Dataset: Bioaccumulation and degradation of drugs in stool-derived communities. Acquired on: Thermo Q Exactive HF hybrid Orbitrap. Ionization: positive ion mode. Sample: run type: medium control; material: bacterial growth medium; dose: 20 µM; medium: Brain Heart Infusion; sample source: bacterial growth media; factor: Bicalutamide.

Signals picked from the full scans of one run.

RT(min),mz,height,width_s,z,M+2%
2.82,70.0293,6.7e5,2,-,-
2.82,388.2193,6.1e5,3,-,-
2.82,457.2412,4.5e5,8,-,-
2.82,256.1659,3.4e5,2,-,-
2.83,188.1758,4.3e6,2,1,-
2.83,678.3208,2.3e6,2,-,-
2.83,201.0871,2.3e6,2,-,-
2.83,275.1253,1.6e6,3,-,-
2.83,149.0576,1.4e6,2,-,-
2.83,393.2251,1.3e6,3,-,-
2.83,162.0761,1.2e6,4,-,-
2.83,419.1779,1.1e6,2,-,-
2.83,248.1242,1.1e6,3,-,-
2.83,289.1509,1.1e6,4,-,-
2.83,189.0871,9.3e5,2,-,-
2.83,370.2087,8.8e5,5,-,-
2.83,171.0765,6.4e5,2,-,-
2.83,483.2568,5.4e5,3,-,-
2.83,377.2219,5.2e5,2,-,-
2.83,85.0289,5.0e5,3,-,-
2.83,367.1717,4.4e5,2,-,-
2.83,619.3617,3.6e5,2,-,-
2.84,159.0765,4.7e6,3,-,-
2.84,359.2404,4.0e6,4,1,-
2.84,238.1551,2.9e6,2,-,-
2.84,283.6505,2.3e6,2,2,-
2.84,566.2936,2.1e6,2,-,-
2.84,373.2561,1.6e6,2,-,-
2.84,343.1728,1.6e6,2,-,-
2.84,402.2714,1.3e6,3,-,-
2.84,354.2137,1.2e6,2,-,-
2.84,359.1926,1.1e6,2,-,-
2.84,545.2573,6.3e5,2,-,-
2.84,509.2727,6.2e5,2,-,-
2.84,324.6629,4.3e5,2,-,-
2.84,186.1238,4.1e5,2,-,-
2.84,422.2403,4.1e5,2,-,-
2.84,648.3196,4.0e5,2,-,-
2.84,203.1393,4.0e6,2,-,-
2.84,301.1509,3.0e6,2,-,-
2.84,364.1537,1.8e6,2,-,-
2.84,379.2091,1.8e6,2,1,-
2.84,198.0527,1.3e6,2,-,-
2.84,365.2183,9.3e5,2,-,-
2.84,254.1502,6.7e5,3,-,-
2.84,228.1707,6.6e5,3,-,-
2.84,442.3030,5.7e5,2,-,-
2.84,494.2727,5.1e5,2,-,-
2.84,272.1242,4.7e5,2,-,-
2.84,189.1235,4.4e5,4,-,-
2.84,509.2464,3.4e5,2,-,-
2.84,113.0713,3.3e5,3,-,-
2.85,454.3027,3.3e6,2,1,-
2.85,274.2126,3.3e6,2,-,-
2.85,204.0980,3.2e6,2,-,-
2.85,282.1185,2.7e6,4,-,-
2.85,458.2246,2.6e6,3,1,20
2.85,227.6549,2.1e6,2,-,-
2.85,131.1293,2.0e6,2,-,-
2.85,447.2276,1.8e6,2,2,-
2.85,212.1395,1.7e6,2,-,-
2.85,343.2343,1.7e6,4,-,-
2.85,415.1938,1.6e6,2,-,-
2.85,408.2347,1.2e6,3,-,-
2.85,458.2977,7.4e5,5,-,-
2.85,371.2404,7.1e5,4,-,-
2.85,374.2040,6.1e5,3,-,-
2.85,99.3035,5.7e5,2,-,-
2.85,264.1689,5.5e5,3,-,-
2.85,172.1207,4.8e5,4,-,-
2.85,232.1194,4.0e5,5,-,-
2.85,99.3054,3.9e5,2,-,-
2.86,644.3076,4.4e6,2,1,-
2.86,170.0925,4.3e6,2,-,-
2.86,290.1348,4.0e6,2,1,-
2.86,252.1079,3.7e6,6,1,-
2.86,341.2184,2.7e6,3,-,-
2.86,713.4199,2.7e6,2,1,-
2.86,723.3654,2.3e6,2,3,-
2.86,315.1663,2.2e6,2,1,-
2.86,213.1711,1.7e6,2,-,-
2.86,403.2303,1.6e6,8,-,-
2.86,511.2508,1.5e6,3,1,-
2.86,211.1078,1.5e6,2,-,-
2.86,278.1349,1.3e6,3,-,-
2.86,450.2573,1.2e6,3,1,-
2.86,319.1502,1.2e6,2,-,-
2.86,533.2676,9.2e5,2,2,-
2.86,649.8643,8.8e5,2,-,-
2.86,164.1289,8.1e5,2,-,-
2.86,131.3328,7.0e5,2,-,-
2.86,272.1971,5.9e5,4,-,-
2.86,372.1881,5.5e5,5,-,-
2.86,137.6100,5.4e5,2,-,-
2.86,131.3359,5.3e5,2,-,-
2.86,513.3146,4.2e5,3,-,-
2.86,411.2353,3.6e5,2,-,-
2.86,334.1611,4.5e6,2,1,-
2.86,463.2037,2.3e6,2,1,30
2.86,443.2181,1.9e6,2,2,-
